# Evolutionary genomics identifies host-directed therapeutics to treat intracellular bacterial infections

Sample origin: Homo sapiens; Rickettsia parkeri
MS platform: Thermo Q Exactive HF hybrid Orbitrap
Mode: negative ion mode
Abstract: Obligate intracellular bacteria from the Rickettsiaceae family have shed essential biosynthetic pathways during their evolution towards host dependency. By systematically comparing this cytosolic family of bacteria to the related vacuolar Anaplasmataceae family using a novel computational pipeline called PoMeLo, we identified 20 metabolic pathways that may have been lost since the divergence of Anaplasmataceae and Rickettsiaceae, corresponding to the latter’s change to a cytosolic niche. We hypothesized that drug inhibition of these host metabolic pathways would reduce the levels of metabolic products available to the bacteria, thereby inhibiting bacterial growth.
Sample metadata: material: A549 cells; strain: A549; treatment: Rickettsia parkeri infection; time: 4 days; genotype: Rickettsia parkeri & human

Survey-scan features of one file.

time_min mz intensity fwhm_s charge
3.03 185.089 1.0e5 2 -
3.03 115.921 9.9e5 76 -
3.03 334.865 5.7e5 21 -
3.03 177.019 4.1e5 23 -
3.03 176.023 2.9e5 24 -
3.03 175.026 2.5e5 17 -
3.03 299.896 2.2e5 20 -
3.03 219.010 1.9e5 38 -
3.03 140.986 1.7e5 8 -
3.04 380.095 1.7e5 9 -
3.04 135.987 9.7e4 10 -
3.05 200.019 2.2e5 18 -
3.05 220.030 1.7e5 23 -
3.07 190.054 1.1e6 9 -
3.09 349.054 9.9e4 11 -
3.09 130.033 2.6e5 32 -
3.09 91.005 2.0e5 5 -
3.09 246.025 1.6e5 16 -
3.09 144.066 1.1e5 18 -
3.09 113.008 1.0e5 6 -
3.11 231.982 2.2e5 18 -
3.11 338.858 2.0e5 19 -
3.12 336.862 5.3e5 23 -
3.12 115.040 4.1e5 29 -
3.12 301.893 1.5e5 19 -
3.12 210.000 1.1e5 17 -
3.12 176.019 1.1e5 16 -
3.13 242.010 3.3e5 16 -
3.15 319.953 1.6e5 17 -
3.15 124.982 1.5e5 28 -
3.16 117.019 3.9e5 18 -
3.16 289.040 1.1e5 13 -
3.19 140.986 1.9e5 6 -
3.20 152.002 2.1e5 16 -
3.22 104.021 8.3e5 8 -
3.23 174.964 1.1e5 21 -
3.24 180.900 1.8e5 25 -
3.24 138.987 1.1e5 23 -
3.24 205.840 1.7e5 18 -
3.24 173.926 1.5e5 60 -
3.25 135.011 9.7e5 4 1
3.25 148.061 1.0e5 19 -
3.28 140.986 1.7e5 5 -
3.29 207.837 1.7e5 19 -
3.29 101.934 1.0e5 54 -
3.30 143.035 1.5e5 18 -
3.30 115.921 9.9e5 9 -
3.34 135.011 8.5e5 7 -
3.34 188.093 3.7e5 12 -
3.35 153.868 1.4e5 32 -
3.36 146.082 1.8e5 6 -
3.37 100.934 8.5e5 89 -
3.37 343.976 2.4e5 7 1
3.37 132.016 1.4e5 4 -
3.37 288.107 1.3e5 5 -
3.37 307.999 1.0e5 7 -
3.37 437.214 8.1e5 5 1
3.37 244.100 7.0e5 6 1
3.37 378.945 3.4e5 7 1
3.37 243.103 1.9e5 6 -
3.37 318.028 1.6e5 6 -
3.37 459.196 1.6e5 5 1
3.37 342.968 1.3e5 6 -
3.37 382.939 1.2e5 6 -
3.38 281.099 7.1e5 7 1
3.38 276.062 4.7e5 8 -
3.38 332.096 2.6e5 7 1
3.38 133.012 2.2e5 3 -
3.38 393.134 1.8e5 7 1
3.38 303.081 1.5e5 8 -
3.38 278.059 1.5e5 7 -
3.38 322.077 1.2e5 7 -
3.39 116.035 3.4e5 10 -
3.39 286.091 3.3e5 6 1
3.39 345.973 1.5e5 7 -
3.40 100.004 1.4e5 35 -
3.42 114.024 8.0e5 2 -
3.42 90.028 7.0e5 2 -
3.42 171.947 4.1e5 4 -
3.42 245.060 1.2e5 14 -
3.42 176.042 1.0e5 3 -
3.43 133.031 7.7e5 5 -
3.43 203.035 6.4e5 4 1
3.43 202.038 4.0e5 4 -
3.43 160.030 2.7e5 2 -
3.43 159.028 2.5e5 3 -
3.43 177.038 2.2e5 4 -
3.43 132.035 1.9e5 4 -
3.43 158.031 1.2e5 4 -
3.43 195.049 1.1e5 4 -
3.43 91.007 9.7e4 7 -
3.44 89.039 8.2e5 2 -
3.44 315.125 2.4e5 6 -
3.44 90.988 2.1e5 7 -
3.44 330.117 1.5e5 8 -
3.45 316.121 8.7e5 7 1
3.45 308.135 2.5e5 5 -
3.45 274.059 1.2e5 12 -
3.47 355.020 1.3e5 5 -
3.47 319.002 1.2e5 4 -
3.47 115.043 1.2e5 3 -
3.47 198.022 1.1e5 5 -
3.47 193.087 9.9e4 20 -
3.48 227.059 9.6e4 4 -
3.49 187.087 3.0e5 3 -
3.49 90.043 1.6e5 3 -
3.49 214.897 1.4e5 20 -
3.49 268.952 1.3e5 20 -
3.49 275.056 2.2e5 8 -
3.49 283.030 1.4e5 5 -
3.49 185.999 1.2e5 8 -
3.49 250.995 1.0e5 5 -
3.51 87.009 7.0e5 5 -
3.51 231.967 3.9e5 15 -
3.51 178.038 1.0e5 7 -
3.51 174.002 2.1e5 18 -
3.51 241.973 2.0e5 15 -
3.51 238.007 1.6e5 5 -
3.51 155.952 1.5e5 7 -
3.51 236.009 1.3e5 6 -
3.51 214.946 1.2e5 5 -
3.51 325.008 9.6e4 15 -
3.52 232.975 1.0e6 14 1
3.52 157.012 8.4e5 24 -
3.52 137.035 7.9e5 7 -
3.52 146.983 6.7e5 22 -
3.52 215.886 6.0e5 25 -
3.52 244.968 3.5e5 14 -
3.52 173.045 3.1e5 7 -
3.52 89.261 2.9e5 3 -
3.52 88.788 2.8e5 3 -
3.52 192.998 2.8e5 14 -
3.52 209.004 2.7e5 14 -
3.52 273.017 2.0e5 10 -
3.52 249.866 1.6e5 13 -
3.52 93.046 1.6e5 5 -
3.52 288.986 1.5e5 7 -
3.52 358.995 1.5e5 9 -
3.52 230.052 1.2e5 13 -
3.52 247.001 1.2e5 12 -
3.52 118.992 1.2e5 4 -
3.52 405.017 1.1e5 9 -
3.52 191.014 1.1e5 12 -
3.52 128.017 1.0e5 7 -
3.52 162.029 1.0e5 9 -
3.52 146.987 9.9e4 6 -
3.52 172.985 9.7e4 6 -
3.52 141.056 9.6e4 8 -
3.53 188.949 1.0e6 18 -
3.53 278.981 4.6e5 16 -
3.53 233.155 3.9e5 49 -
3.53 323.006 3.4e5 10 -
3.53 125.001 2.9e5 15 -
3.53 291.007 2.9e5 20 -
3.53 227.067 2.4e5 4 -
3.53 308.998 2.3e5 26 -
3.53 127.001 2.2e5 27 -
3.53 144.959 2.2e5 9 -
3.53 135.030 1.9e5 8 -
3.53 185.012 1.8e5 14 -
3.53 437.023 1.4e5 3 -
3.53 157.863 1.3e5 9 -
3.53 307.002 9.8e4 17 -
3.53 113.007 9.7e4 29 -
3.53 135.027 8.5e5 15 -
3.53 233.045 3.8e5 14 -
3.53 239.003 3.8e5 16 -
3.53 229.952 2.7e5 17 -
3.53 134.031 2.4e5 10 -
3.53 133.050 2.0e5 13 -
3.53 72.993 1.9e5 4 -
3.53 205.052 1.9e5 9 -
3.53 235.045 1.4e5 14 -
3.54 232.048 3.4e5 23 -
3.54 217.012 3.2e5 15 -
3.54 180.917 1.5e5 16 -
3.54 234.976 1.4e5 5 -
3.54 128.997 1.1e5 11 -
3.55 160.030 4.8e5 16 -
3.55 178.920 4.7e5 23 -
3.55 71.014 2.1e5 8 -
3.55 237.005 1.9e5 21 -
3.55 143.071 1.5e5 8 -
3.55 336.993 1.1e5 4 -
3.56 174.059 1.4e5 3 -
3.57 187.047 4.3e5 10 -
3.57 153.067 2.6e5 22 -
3.57 91.031 1.8e5 9 -
3.57 127.870 1.6e5 6 -
3.57 355.020 1.2e5 12 -
3.57 326.989 1.0e5 2 -
3.58 187.049 3.4e5 6 -
3.58 303.070 1.2e5 12 -
3.58 187.091 2.2e5 6 -
3.61 132.035 1.4e5 15 -
3.62 125.873 2.2e5 21 -
3.62 216.894 1.0e5 7 -
3.62 357.062 9.9e4 12 -
3.63 279.068 1.3e5 10 -
3.63 213.078 1.2e5 34 -
3.64 213.889 8.8e5 25 -
3.64 99.926 4.8e5 26 -
3.65 148.980 2.3e5 22 -
3.65 236.009 9.6e4 13 -
3.65 179.034 2.1e5 22 -
3.65 251.863 1.4e5 19 -
3.66 187.049 1.8e5 5 -
3.66 202.038 1.3e5 13 -
3.67 217.883 1.1e5 22 -
3.67 186.997 1.1e5 3 -
3.67 177.038 1.1e5 13 -
3.69 91.005 2.1e5 2 -
3.69 92.928 1.9e5 20 -
3.69 187.051 1.2e5 3 -
3.70 90.987 2.5e5 22 -
3.71 250.995 1.1e5 4 -
3.71 144.030 1.6e5 19 -
3.72 343.058 1.2e5 6 -
3.73 321.076 2.6e5 19 -
3.75 185.057 8.1e5 10 -
3.75 294.040 2.7e5 14 -
3.75 90.988 1.9e5 3 -
3.75 289.003 1.7e5 10 -
3.75 94.925 1.7e5 12 -
3.76 267.021 6.1e5 13 -
3.77 119.947 1.5e5 18 -
3.77 142.051 1.2e5 9 -
3.78 197.057 8.7e5 24 -
3.78 269.018 2.3e5 13 -
3.79 89.020 2.4e5 5 -
3.81 116.996 6.6e5 2 -
3.82 73.029 8.8e5 2 -
3.83 89.009 1.1e6 5 -
3.83 229.033 5.0e5 7 -
3.83 260.970 3.2e5 16 -
3.83 371.053 1.9e5 8 -
3.84 89.040 1.0e6 10 -
3.84 117.012 3.5e5 7 -
3.84 193.815 3.3e5 22 -
3.84 174.077 9.9e4 8 -
3.85 117.014 7.9e5 3 -
3.86 336.880 1.1e5 9 -
3.87 130.992 3.2e5 53 -
3.87 349.071 2.8e5 9 -
3.87 276.992 1.8e5 40 -
3.87 117.377 1.6e5 9 -
3.87 116.663 1.5e5 9 -
3.87 264.991 1.1e5 13 -
3.87 117.929 1.0e5 9 -
3.87 208.912 2.8e5 12 -
3.87 74.033 1.1e5 8 -
3.87 233.934 1.0e5 6 -
3.89 92.996 2.2e5 55 -
3.89 275.865 1.9e5 11 -
3.89 153.868 1.0e5 6 -
3.89 189.858 3.9e5 42 -
3.89 257.947 3.1e5 9 -
3.89 242.892 2.4e5 13 -
3.89 235.918 1.8e5 6 -
3.90 201.997 4.1e5 15 -
3.90 231.012 2.1e5 11 -
3.90 387.026 1.2e5 16 -
3.91 281.855 9.2e5 9 -
3.91 206.915 8.5e5 14 -
3.91 288.965 7.3e5 8 1
3.91 201.802 5.1e5 37 -
3.91 122.025 3.4e5 11 -
3.91 185.007 3.4e5 14 -
3.91 235.046 2.8e5 7 -
3.91 259.001 2.7e5 109 -
3.91 271.963 2.1e5 7 -
3.91 162.982 2.0e5 22 -
3.91 176.975 1.9e5 17 -
3.91 373.010 1.8e5 20 -
3.91 244.889 1.8e5 10 -
3.91 283.852 1.3e5 7 -
3.91 200.998 1.3e5 32 -
3.91 101.934 1.3e5 36 -
3.91 173.045 1.1e5 7 -
3.91 218.988 1.0e5 19 -
3.91 259.962 1.0e5 10 -
3.91 146.987 9.8e4 20 -
3.92 176.039 1.1e6 17 1
3.92 216.944 9.8e5 10 -
3.92 241.884 6.2e5 8 -
3.92 174.978 5.8e5 18 -
3.92 273.002 4.5e5 9 -
3.92 310.947 1.8e5 8 -
3.92 287.957 1.7e5 8 -
3.92 244.985 1.2e5 7 -
3.92 166.833 1.2e5 7 -
3.92 319.002 1.2e5 15 -
3.92 169.834 9.8e4 14 -
3.93 89.009 7.4e5 4 -
3.93 187.861 5.6e5 44 -
3.93 243.881 3.5e5 8 -
3.93 90.987 2.3e5 4 -
3.93 279.009 1.5e5 11 -
3.93 314.987 1.2e5 11 -
3.93 397.036 1.2e5 7 -
3.93 341.004 1.7e5 41 -
3.94 194.988 2.7e5 112 -
3.94 136.863 1.7e5 20 -
3.94 316.047 9.7e4 9 -
3.94 145.923 9.6e4 26 -
3.96 117.015 8.6e5 2 -
3.96 226.995 2.8e5 109 -
3.96 323.014 1.7e5 31 -
3.96 297.869 9.9e4 12 -
3.97 132.923 1.2e5 22 -
3.97 198.808 1.2e5 27 -
3.99 91.020 2.5e5 4 -
3.99 116.995 8.2e5 3 -
3.99 127.001 1.6e5 20 -
3.99 189.077 1.5e5 9 -
4.01 257.819 9.4e5 34 -
4.01 117.041 8.2e5 3 -
4.01 144.923 7.9e5 43 -
4.01 258.819 9.8e4 11 -
4.01 115.921 1.1e6 58 -
4.01 80.975 3.9e5 71 -
4.01 140.986 2.3e5 5 -
4.02 259.816 3.2e5 32 -
4.02 116.921 1.3e5 101 -
4.03 117.043 8.3e5 4 -
4.03 89.039 6.4e5 4 -
4.05 255.822 9.9e5 32 -
4.05 171.947 4.6e5 37 -
4.05 215.886 2.8e5 17 -
4.05 203.050 1.8e5 32 -
4.05 94.925 1.0e5 16 -
4.07 100.934 9.1e5 38 -
4.07 91.006 1.6e5 3 -
4.08 133.050 1.0e5 10 -
4.08 178.920 1.8e5 14 -
4.08 92.928 1.5e5 11 -
4.09 80.917 5.0e5 2 -
4.09 213.889 4.8e5 17 -
4.09 201.038 1.7e5 12 -
4.10 146.983 1.7e5 13 -
4.13 197.057 1.1e6 11 1
4.13 153.067 3.5e5 11 -
4.19 91.020 2.2e5 4 -
4.19 239.760 9.4e5 19 -
4.19 310.971 4.7e5 8 1
4.19 235.926 3.0e5 64 -
4.19 113.008 1.0e5 5 -
4.20 136.877 1.7e5 17 -
4.21 257.839 1.2e5 21 -
4.22 68.996 3.6e5 18 -
4.23 138.875 1.7e5 18 -
4.24 245.752 2.9e5 19 -
4.24 90.988 2.1e5 8 -
4.24 259.836 1.5e5 21 -
4.24 165.894 1.4e5 24 -
4.28 89.040 2.5e5 7 -
4.28 357.062 4.0e5 8 1
4.31 103.004 3.9e5 21 -
4.33 243.755 1.1e6 26 1
4.33 208.786 5.8e5 27 -
4.33 206.789 1.2e6 27 -
4.33 204.791 7.8e5 27 -
4.33 299.772 3.8e5 25 -
4.33 89.009 2.1e5 7 -
4.33 179.035 1.8e5 45 -
4.35 91.020 2.4e5 2 -
4.36 140.986 2.5e5 34 -
4.36 61.988 1.2e6 6 -
4.37 283.710 6.3e5 21 -
4.37 301.769 5.6e5 25 -
4.37 289.703 4.6e5 20 -
4.37 303.766 2.7e5 25 -
4.38 90.987 2.3e5 13 -
4.38 163.896 1.3e5 25 -
4.41 80.930 1.4e5 6 -
4.42 252.737 1.1e6 15 -
4.42 182.825 5.7e5 19 -
4.42 292.691 5.2e5 8 1
4.42 298.684 4.8e5 8 -
4.42 265.852 1.3e5 24 -
4.42 148.904 9.9e4 13 -
4.43 329.657 1.1e6 10 -
4.43 333.653 6.4e5 9 -
4.43 373.607 5.4e5 7 -
4.43 377.603 4.8e5 7 -
4.43 124.924 2.9e5 13 -
4.43 180.827 2.6e5 19 -
4.43 389.669 2.0e5 7 -
4.43 391.667 1.8e5 8 -
4.43 279.756 1.7e5 9 -
4.43 177.869 1.7e5 6 -
4.44 184.823 2.7e5 19 -
4.44 216.818 1.0e5 15 -
4.44 248.741 8.4e5 14 -
4.44 375.605 7.8e5 7 -
4.44 327.660 4.0e5 8 -
4.44 371.609 1.7e5 7 -
4.44 218.896 1.2e5 10 -
4.44 251.787 1.0e5 12 -
4.45 345.719 4.3e5 11 -
